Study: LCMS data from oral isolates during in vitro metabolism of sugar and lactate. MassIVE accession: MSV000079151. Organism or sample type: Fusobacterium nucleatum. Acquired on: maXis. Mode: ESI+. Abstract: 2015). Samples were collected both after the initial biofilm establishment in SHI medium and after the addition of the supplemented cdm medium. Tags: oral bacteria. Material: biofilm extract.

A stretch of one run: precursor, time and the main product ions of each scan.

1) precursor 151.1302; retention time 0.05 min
120.0821   14
128.9836   8
132.0052   9
132.0782   8
134.0935   40
135.1034   100
136.1077   34
136.9344   9
148.0023   9
151.1293   29

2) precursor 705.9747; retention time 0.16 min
365.1435   10
423.3145   10
444.9337   11
571.9153   9
582.0139   9
601.5559   13
602.0152   16
644.0109   100
645.0150   26
705.9769   12

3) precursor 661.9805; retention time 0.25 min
236.9108   12
254.9071   7
304.9107   7
330.9650   9
384.9917   7
402.9325   8
484.1351   9
485.9102   8
659.9828   100
661.9856   16

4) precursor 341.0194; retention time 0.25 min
109.9890   6
205.0371   8
221.0964   8
238.8978   6
245.0318   7
260.8772   7
294.8423   6
294.8936   10
325.0358   9
341.0224   100

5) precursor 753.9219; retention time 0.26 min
132.9048   100
271.0160   13
369.0155   17
384.9839   14
436.9914   12
505.9331   12
512.9576   12
545.8190   12
645.9303   12
677.9562   12

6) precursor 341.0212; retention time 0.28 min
130.9757   4
158.9254   6
203.0528   6
233.0557   10
235.0712   4
245.0242   6
251.0736   4
304.0755   4
339.0773   5
341.0240   100

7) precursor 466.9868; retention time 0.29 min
164.0921   14
289.0579   14
303.0666   20
347.0298   58
362.9995   17
369.0124   100
370.0171   15
371.0112   17
387.0210   17
466.9902   38

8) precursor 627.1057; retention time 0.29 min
195.0812   5
303.0677   7
325.0494   100
326.0510   8
327.0487   10
347.0321   13
369.0141   4
445.0005   4
624.0277   4
627.1102   34

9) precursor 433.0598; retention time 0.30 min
251.0347   24
263.0367   30
303.0668   33
325.0473   24
341.0137   67
347.0349   29
359.0238   75
377.0370   82
379.0330   30
433.0606   100

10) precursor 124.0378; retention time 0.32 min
98.9748   6
103.0472   5
104.0101   6
106.0257   9
107.0677   6
108.0446   17
122.0233   8
122.0607   8
124.0378   100

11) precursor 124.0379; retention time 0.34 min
96.0427   4
106.0036   5
106.0288   5
108.0419   6
110.9722   5
122.0233   5
124.0389   100

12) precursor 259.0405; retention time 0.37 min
130.0571   7
140.9859   7
173.0133   10
177.0179   10
229.0299   12
237.0311   7
242.0209   7
257.0276   7
257.2458   13
259.0423   100

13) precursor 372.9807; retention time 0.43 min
136.9317   32
154.9385   20
156.9791   100
174.9897   52
184.9912   23
253.0757   22
254.9553   81
272.9636   70
275.0061   69
293.0165   24

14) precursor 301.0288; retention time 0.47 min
135.0028   14
146.0210   17
164.9931   18
181.0107   31
182.0118   32
183.0031   100
191.0193   24
241.0328   30
249.0242   16
263.0123   16

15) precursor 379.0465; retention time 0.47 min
161.0015   16
195.0120   16
213.0238   27
241.0192   40
242.0243   16
259.0305   100
261.0226   47
277.0394   90
278.0424   32
279.0371   16

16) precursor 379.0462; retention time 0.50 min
159.0137   16
213.0217   19
241.0182   45
242.0170   23
259.0292   100
260.0305   18
261.0206   38
277.0407   64
278.0427   17
297.0367   15

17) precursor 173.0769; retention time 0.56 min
110.9731   13
118.9193   11
120.0222   6
128.9903   5
139.0008   6
152.0194   6
154.0368   5
154.0874   5
171.0634   5
173.0775   100

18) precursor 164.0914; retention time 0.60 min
110.0745   11
111.0099   10
121.0495   10
133.0175   10
134.0961   15
141.9540   9
148.1110   10
149.0695   10
156.9789   9
164.0915   100

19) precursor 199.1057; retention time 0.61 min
110.9755   40
147.0117   32
151.0293   30
153.1009   45
154.0799   24
156.9798   44
158.9682   27
181.0949   39
197.0354   45
199.1057   100

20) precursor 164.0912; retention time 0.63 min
91.0423   13
93.0279   10
118.9648   11
119.0191   12
120.0418   13
121.0503   11
144.0890   12
148.0578   11
156.9837   11
164.0927   100

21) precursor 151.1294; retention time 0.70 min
105.0692   6
110.9763   6
120.0769   14
131.9987   8
132.1398   5
134.0951   52
135.1037   100
136.1061   17
139.0055   5
151.1283   18

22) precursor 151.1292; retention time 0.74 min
106.0589   5
113.9629   7
118.9214   8
120.0771   16
132.0031   9
132.1101   6
134.0952   37
135.1032   100
136.1054   14
151.1311   25

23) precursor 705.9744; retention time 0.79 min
172.0669   18
376.0044   13
428.0404   13
467.8914   13
587.9656   17
602.0244   17
622.0228   16
636.8524   16
644.0056   100
645.0205   43

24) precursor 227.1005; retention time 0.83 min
142.9898   11
154.9445   12
163.9411   20
166.0507   12
167.0010   10
181.0987   32
186.9562   15
209.0912   100
210.0972   15
227.1012   20

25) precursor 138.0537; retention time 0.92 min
92.0451   7
93.0590   5
94.0655   7
95.0661   8
106.0630   6
110.9763   6
120.0430   10
121.0843   6
136.1107   6
138.0540   100

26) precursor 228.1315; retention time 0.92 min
113.1058   14
141.1050   39
145.9264   20
163.9382   32
169.0978   24
173.9780   13
184.1152   15
211.1077   100
212.1093   24
228.1343   16

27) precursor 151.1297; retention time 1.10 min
116.9310   10
120.0799   26
122.0990   11
128.9888   9
132.0023   9
133.0910   9
134.0948   72
135.1030   100
136.1056   23
151.1277   34

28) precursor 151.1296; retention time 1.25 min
91.0537   7
104.0517   6
116.9396   6
117.0666   5
120.0797   10
121.0776   6
132.0035   9
134.0956   39
135.1040   100
151.1311   19

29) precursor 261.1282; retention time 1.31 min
123.0477   14
146.9701   16
172.0069   16
174.9882   20
189.9835   15
219.9997   14
222.9497   14
235.0649   15
245.0147   17
261.1289   100

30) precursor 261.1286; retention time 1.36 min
122.0606   8
123.0455   10
128.9676   8
176.9411   9
189.9533   9
193.9764   8
202.0443   8
213.0838   18
218.1292   12
261.1291   100

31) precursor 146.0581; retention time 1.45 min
97.9912   10
103.9563   9
104.0057   20
106.0015   9
117.0551   13
124.0142   9
127.0357   9
128.0471   9
139.9622   10
146.0589   100

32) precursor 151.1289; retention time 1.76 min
107.0709   7
120.0767   10
121.0776   7
129.0241   6
132.0034   11
134.0953   47
135.1035   100
136.1063   6
144.9936   7
151.1305   14

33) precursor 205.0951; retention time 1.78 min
103.0546   25
117.0596   9
120.0802   100
130.0685   10
132.0805   29
160.0484   15
177.1033   29
178.0733   11
181.9531   13
205.0965   51

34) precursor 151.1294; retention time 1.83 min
94.0655   7
105.0631   11
110.0119   8
117.0558   8
132.0023   23
134.0954   34
135.1031   100
136.1074   9
149.1174   8
151.1291   39

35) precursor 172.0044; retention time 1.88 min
111.9853   25
128.0156   9
129.9958   13
137.0671   8
150.0112   8
150.0307   8
153.9943   100
156.9814   8
161.0521   7
172.0065   58

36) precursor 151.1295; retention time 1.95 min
106.0159   10
114.9850   10
115.0554   9
120.0785   20
132.0033   16
134.0961   43
135.1029   100
135.1538   9
136.1069   29
151.1285   31

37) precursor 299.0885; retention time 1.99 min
151.1175   19
162.0279   19
180.0397   20
235.0767   26
237.1199   22
275.2589   18
277.1177   19
281.0827   19
289.1105   22
299.0912   100

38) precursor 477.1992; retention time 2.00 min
197.1297   13
253.0831   14
271.0950   14
281.0804   22
282.0835   14
283.1040   100
284.1065   45
299.0934   57
317.0989   32
477.1968   22

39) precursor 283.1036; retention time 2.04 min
109.0621   5
183.0286   5
185.0427   5
191.9941   9
195.9105   6
223.0941   6
235.0833   5
241.0775   5
261.1267   6
283.1049   100

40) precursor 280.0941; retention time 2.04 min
141.1303   15
147.0377   17
193.0247   21
198.0473   17
219.1094   37
245.1831   17
251.0578   18
261.1245   17
262.1263   27
280.0968   100

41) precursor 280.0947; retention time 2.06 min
107.0482   11
136.0739   12
146.0763   12
150.0381   12
155.0790   17
163.0536   12
164.0233   11
219.1047   15
261.1236   15
280.0966   100

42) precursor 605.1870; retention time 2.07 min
261.1183   15
299.0716   38
317.0822   49
318.0482   17
318.0809   18
335.0898   49
345.0752   100
346.0757   28
363.0890   65
559.1912   28

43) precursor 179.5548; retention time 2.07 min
107.0488   25
121.0995   14
145.0534   14
148.0336   17
150.0459   17
159.0437   14
159.1182   14
166.0689   15
168.0458   40
177.0538   100

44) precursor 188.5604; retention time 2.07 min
107.0476   27
137.0461   23
146.0527   37
149.1180   11
150.0426   22
159.0448   26
159.9704   11
168.0481   63
177.0541   100
183.0449   17

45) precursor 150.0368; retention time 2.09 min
105.0733   8
106.0694   10
120.0775   28
123.0058   8
128.9834   10
132.0024   13
134.0960   19
135.0335   9
135.1036   100
136.1083   26

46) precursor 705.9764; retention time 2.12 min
347.9406   11
354.9248   14
358.8463   10
455.8981   13
459.9910   11
582.0063   11
613.5741   14
613.9734   10
644.0087   100
645.0079   30

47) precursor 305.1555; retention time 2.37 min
135.0752   10
158.9400   11
166.9727   10
206.9336   12
222.9199   10
231.0635   10
249.0844   12
249.9143   9
303.0870   10
305.1569   100

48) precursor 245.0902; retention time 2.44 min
173.9911   13
179.0679   11
197.1288   100
198.1354   15
207.1083   11
217.1339   12
221.0252   11
225.1190   30
226.1279   19
245.0885   13

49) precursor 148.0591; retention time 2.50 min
106.0057   35
120.0784   19
124.0144   10
132.0036   17
133.9534   12
134.0957   70
135.1029   100
136.1018   10
139.9834   11
142.0276   11

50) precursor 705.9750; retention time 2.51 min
322.0465   11
509.5069   11
521.0267   9
546.8096   9
555.9457   10
612.4851   10
644.0108   100
645.0068   17
646.0087   11
705.9854   12

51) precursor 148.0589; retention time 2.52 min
97.9538   17
110.9700   22
120.0803   62
124.0166   20
131.9995   27
133.0978   18
134.0109   15
134.0978   85
135.0012   13
135.1037   100

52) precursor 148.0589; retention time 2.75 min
93.0510   10
104.0090   25
106.0036   11
130.0457   12
132.0049   12
132.9532   12
134.0946   65
134.9364   11
135.1031   100
142.9612   13

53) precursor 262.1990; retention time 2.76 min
106.0888   5
150.9780   6
193.0019   5
199.0876   6
206.0213   8
213.9490   5
220.9393   6
237.0371   5
244.1915   13
262.1994   100

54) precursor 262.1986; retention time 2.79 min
101.9510   11
106.0822   14
174.9848   13
219.1120   10
219.9138   11
228.8242   15
232.1205   11
233.1222   12
241.0248   12
262.1993   100

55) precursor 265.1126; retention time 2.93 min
152.0297   16
174.9927   9
181.0013   9
195.0812   11
223.1072   9
229.1103   9
243.0560   9
246.2343   9
249.1755   10
265.1157   100

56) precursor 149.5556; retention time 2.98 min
100.9547   10
100.9927   9
104.0455   8
120.0779   16
128.0246   8
128.9947   9
132.0023   40
134.0970   55
135.1031   100
136.1085   19

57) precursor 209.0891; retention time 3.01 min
93.0683   8
103.0536   27
107.0471   7
119.0705   5
120.0802   100
121.0859   6
149.0593   9
163.0852   9
166.0856   35
167.0894   5

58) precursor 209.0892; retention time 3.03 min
103.0529   10
104.0578   9
119.8609   11
120.0799   100
121.0829   12
149.0603   9
165.9918   10
166.0844   27
182.9721   9
196.1278   9

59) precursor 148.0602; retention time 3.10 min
106.0050   18
108.9852   7
118.9844   8
120.0884   11
124.0184   14
126.9730   6
128.9473   9
132.0027   7
134.0959   37
135.1033   100

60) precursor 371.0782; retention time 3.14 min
159.0102   93
177.0204   100
195.0320   47
205.0153   38
211.1422   59
223.0284   33
325.0753   35
353.0670   67
354.0729   29
371.0795   100

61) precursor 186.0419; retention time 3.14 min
103.0533   57
104.0586   19
105.0681   32
112.0185   37
121.0216   67
125.0571   20
130.0268   42
152.0634   18
159.0104   59
177.0217   100

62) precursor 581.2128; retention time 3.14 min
177.0211   63
205.0160   43
211.1425   58
212.1465   28
223.0311   27
249.0957   34
371.0769   100
389.0889   38
415.1526   27
575.0850   32

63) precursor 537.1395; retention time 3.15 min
159.0110   33
177.0212   58
195.0321   16
205.0146   34
223.0263   23
241.0388   17
288.0500   17
371.0796   100
372.0844   23
389.0898   34

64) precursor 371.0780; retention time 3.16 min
159.0102   50
177.0221   100
203.0706   15
205.0155   22
223.0260   15
241.0366   20
288.0481   21
325.0750   14
353.0694   46
371.0779   60

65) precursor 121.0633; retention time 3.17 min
102.0475   10
103.0538   100
103.0956   11
104.0534   9
105.0855   8
112.0187   12
119.0473   10
121.0622   15

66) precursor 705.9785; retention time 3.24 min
357.0240   14
379.9046   15
447.0897   14
447.9865   14
506.8782   15
529.5519   15
550.5577   15
644.0095   100
644.9980   17
705.9702   26

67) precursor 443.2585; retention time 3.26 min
156.0105   8
203.9783   8
233.1242   100
234.1298   12
235.1022   19
251.1324   24
274.1572   8
330.1109   8
348.1155   8
354.9625   11

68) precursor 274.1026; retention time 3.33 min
151.0882   7
191.0164   7
195.0340   7
211.1440   9
212.1480   9
233.1256   100
234.1265   13
251.1388   9
257.1265   9
274.1039   13

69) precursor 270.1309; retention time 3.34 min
195.0063   8
207.0438   10
211.1420   30
230.1131   9
239.1242   17
248.1266   100
249.0899   14
249.1291   10
257.1316   54
258.1380   11

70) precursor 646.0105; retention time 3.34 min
161.0142   10
243.0871   9
260.9318   10
274.1044   9
284.0483   10
331.0807   12
435.7126   9
436.2071   9
644.0093   100
646.0130   15

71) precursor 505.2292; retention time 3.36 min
249.0902   25
267.1010   27
285.1109   37
295.0947   49
296.0948   17
303.1207   21
313.1065   100
314.1177   28
331.1149   67
505.2327   41

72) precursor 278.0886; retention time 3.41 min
120.0806   72
166.0846   100
194.8756   16
231.1123   34
232.1115   13
237.0479   16
249.1159   15
255.9789   16
259.1025   16
262.0830   26

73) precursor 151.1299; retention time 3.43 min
109.1058   5
118.0614   5
120.0793   7
128.9835   5
133.0061   6
133.0910   6
134.0950   34
135.1042   100
136.1052   8
151.1301   32

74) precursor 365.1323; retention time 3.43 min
150.0430   14
206.9022   13
236.0822   12
238.9433   13
240.8798   13
241.1053   12
316.2301   13
321.0295   16
339.9757   12
365.1323   100

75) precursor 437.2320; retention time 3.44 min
125.0204   14
213.1261   13
224.9661   12
275.8404   13
348.0818   13
350.0973   12
381.4462   12
395.9755   12
416.1220   13
437.2365   100

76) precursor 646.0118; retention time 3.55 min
415.0227   4
416.3861   3
474.0464   4
481.1532   3
515.0206   4
557.4769   3
563.0781   4
566.8056   3
644.0114   100
646.0145   13

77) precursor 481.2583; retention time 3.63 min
209.9334   9
235.0711   11
266.0393   9
274.9355   9
308.9535   9
346.6798   10
372.2283   9
428.0117   9
441.9622   9
481.2627   100

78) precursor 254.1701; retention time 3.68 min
102.9421   9
131.0804   10
132.0049   9
155.9955   9
174.0725   12
198.0809   9
210.0891   9
222.0294   10
227.9760   13
254.1730   100

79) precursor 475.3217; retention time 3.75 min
172.9400   12
192.0410   13
269.1281   12
327.9197   14
362.3801   13
401.0450   12
422.0132   13
429.2643   15
449.8926   14
475.3213   100

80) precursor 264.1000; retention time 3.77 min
120.0801   9
125.0694   5
151.0417   5
160.0501   7
169.0557   6
177.0203   5
199.0618   5
228.0822   5
245.1254   14
264.1005   100

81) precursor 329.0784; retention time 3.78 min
136.0043   16
228.0677   16
283.0729   62
284.0787   19
301.0860   96
302.0929   34
319.0938   100
320.0975   28
327.1105   25
329.0799   53

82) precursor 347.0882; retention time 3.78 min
144.0379   26
267.1083   100
299.0428   38
301.0804   97
307.1010   41
317.0563   40
319.0950   58
325.1127   55
329.0794   72
347.0929   62

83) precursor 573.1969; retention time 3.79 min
283.0760   62
284.0786   17
301.0847   100
302.0859   19
319.0963   51
329.0795   51
330.0869   9
347.0898   59
452.5500   10
527.1986   25

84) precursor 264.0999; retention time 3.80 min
103.0536   4
130.0616   4
134.0363   4
141.0497   5
156.0452   4
160.0541   4
218.0734   5
245.1265   5
246.1327   4
264.1013   100

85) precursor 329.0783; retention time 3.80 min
254.0561   13
268.1114   29
283.0771   45
284.0749   16
301.0853   100
302.0885   16
319.0957   49
320.0962   21
327.2306   15
329.0822   68

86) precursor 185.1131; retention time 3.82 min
101.9493   24
130.0571   13
146.0515   16
151.0074   15
151.0449   12
160.0496   100
161.0521   13
169.0566   35
172.0632   13
185.1115   18

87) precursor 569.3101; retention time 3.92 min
126.9819   8
320.9617   9
336.8527   8
379.0401   8
381.8778   10
394.8634   9
462.0979   8
465.9735   9
499.1737   9
569.3113   100

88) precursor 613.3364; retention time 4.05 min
294.8902   12
302.0141   12
328.2334   11
342.0743   12
344.0354   14
354.9063   11
387.9338   11
483.9249   11
533.1304   11
613.3392   100

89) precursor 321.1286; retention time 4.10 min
131.0632   8
187.0733   9
218.8883   8
240.0588   8
251.0515   8
281.1410   9
293.0338   11
299.7080   8
317.0922   8
321.1304   100

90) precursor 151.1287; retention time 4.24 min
93.9884   5
106.0663   6
115.0546   6
120.0800   17
132.0039   11
134.0968   43
135.1036   100
136.1050   16
146.9919   5
151.1292   25

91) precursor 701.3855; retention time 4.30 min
194.0791   13
243.9879   12
306.0325   12
313.0952   13
390.3759   13
528.9570   13
615.4789   12
622.0385   14
644.0088   100
701.3865   41

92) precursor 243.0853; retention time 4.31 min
168.9149   11
170.0753   11
171.1261   10
172.0866   32
184.0128   12
198.0648   35
199.0682   14
205.1270   10
216.0798   16
243.0859   100

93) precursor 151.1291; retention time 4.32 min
114.0373   9
118.0636   9
119.0344   9
120.0797   24
127.0201   9
132.0011   13
134.0953   63
135.1031   100
136.1092   15
151.1312   43

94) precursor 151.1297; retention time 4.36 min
107.0595   5
109.0808   5
110.9751   4
120.0797   18
134.0957   42
135.1029   100
136.1073   16
148.1136   5
149.1180   5
151.1289   23

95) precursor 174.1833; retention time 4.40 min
101.9491   8
116.9857   13
132.0014   36
133.0522   11
134.0502   13
139.0032   10
145.0702   9
153.0590   11
156.1735   12
174.1829   100

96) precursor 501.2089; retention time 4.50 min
183.0906   26
184.0760   43
228.9961   12
229.0952   100
328.1614   15
356.1540   12
437.7301   12
450.2370   14
499.2052   11
501.2123   17

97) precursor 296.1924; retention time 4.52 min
95.0856   10
107.0513   12
126.0351   10
168.9382   10
188.9564   10
235.1415   11
236.1611   100
237.1645   18
250.9319   11
257.2398   11

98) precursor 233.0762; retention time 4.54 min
100.9928   11
124.9893   13
144.9607   16
165.0081   12
173.0762   14
176.9439   12
190.1126   12
202.8544   13
224.8408   12
233.0759   100

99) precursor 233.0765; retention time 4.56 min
138.9986   13
144.9049   14
145.9393   12
155.9956   12
164.9422   13
175.9974   13
189.0220   20
201.8606   12
209.0607   12
233.0771   100

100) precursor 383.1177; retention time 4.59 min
165.0675   12
207.0770   11
327.0051   13
328.9370   12
330.0930   11
336.0388   11
360.0049   13
361.0290   11
373.7890   11
383.1212   100

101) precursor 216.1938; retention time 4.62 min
100.0758   14
139.1159   6
143.9936   7
162.0666   7
162.9762   6
166.9471   6
197.0572   10
198.1843   100
199.1867   7
204.9289   7

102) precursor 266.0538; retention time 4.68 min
118.0441   13
140.0611   12
175.0297   13
207.1027   20
208.1064   15
212.0348   15
217.0548   13
220.0508   27
248.0466   21
266.0555   100

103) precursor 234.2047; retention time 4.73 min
120.0767   6
144.9983   6
153.9640   6
186.1844   32
187.1885   12
192.0880   6
195.0340   6
210.9514   7
212.9451   6
234.2046   100

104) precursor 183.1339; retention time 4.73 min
97.0440   13
98.9599   13
101.9490   27
119.0843   13
132.9556   14
158.9752   15
159.9668   13
165.0967   21
166.0944   13
183.1326   100

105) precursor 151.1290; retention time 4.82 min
109.0807   3
110.0141   4
120.0807   10
121.0833   4
134.0957   20
135.1037   100
136.1091   12
146.9943   5
149.0695   4
151.1306   15

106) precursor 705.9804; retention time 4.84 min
193.0823   14
313.1974   13
404.4521   13
443.1765   16
460.0640   13
465.5700   15
626.3445   14
644.0087   100
646.8109   13
705.9888   15

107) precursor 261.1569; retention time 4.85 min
103.0497   9
105.0714   10
120.0803   43
152.0267   13
167.0526   10
188.1486   9
190.9753   9
210.9845   9
233.1637   15
261.1607   100

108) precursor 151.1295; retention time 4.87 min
88.0368   5
105.0795   7
110.0058   8
120.0803   8
121.0851   4
134.0951   26
134.9441   5
135.1040   100
136.1077   16
151.1333   17

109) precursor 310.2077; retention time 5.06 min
208.0776   5
221.1466   5
245.9160   5
246.0564   5
250.1762   100
251.1791   10
261.0026   5
268.9427   5
287.9695   6
308.2193   5

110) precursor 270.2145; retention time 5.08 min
109.0988   11
121.0987   10
162.0944   10
182.1842   16
210.1844   100
211.1854   22
227.2097   78
228.2143   20
236.1652   13
252.0743   9

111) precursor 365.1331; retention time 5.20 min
150.9732   13
199.9536   13
209.0520   14
288.0843   13
314.0078   15
323.2263   14
360.2502   14
363.1723   15
363.2069   13
365.1337   100

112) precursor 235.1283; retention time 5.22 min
101.9536   14
136.9482   14
139.9975   14
147.9270   16
181.0174   15
190.0164   14
192.9328   13
219.9406   15
224.9511   22
235.1290   100

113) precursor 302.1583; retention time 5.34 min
97.0632   6
116.0521   11
132.9922   4
169.0597   5
172.1151   14
193.9930   5
219.9003   4
280.0741   4
300.2767   5
302.1604   100

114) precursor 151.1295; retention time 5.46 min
92.9071   4
94.0655   4
107.0725   5
120.0809   12
132.0052   4
134.0954   33
135.1032   100
136.1057   5
149.0588   4
151.1286   26

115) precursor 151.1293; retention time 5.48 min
108.0771   5
110.0107   6
119.0713   6
120.0800   6
122.0955   13
134.0958   26
134.9411   6
135.1030   100
136.1071   10
151.1298   20

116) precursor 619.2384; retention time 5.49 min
267.9401   18
288.9367   18
351.9594   25
393.9690   25
413.9787   26
455.9857   31
475.9921   30
477.9866   52
540.0058   100
558.0173   53

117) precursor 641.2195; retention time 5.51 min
211.1435   38
337.1012   39
340.0198   44
375.9506   38
404.9324   36
411.1234   41
488.3789   44
575.9919   43
580.5817   39
641.2242   100

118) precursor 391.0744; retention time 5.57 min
108.0005   11
165.9755   23
166.9866   32
241.0596   13
248.0617   34
249.0721   22
255.0757   29
269.0735   12
278.0742   23
391.0772   100
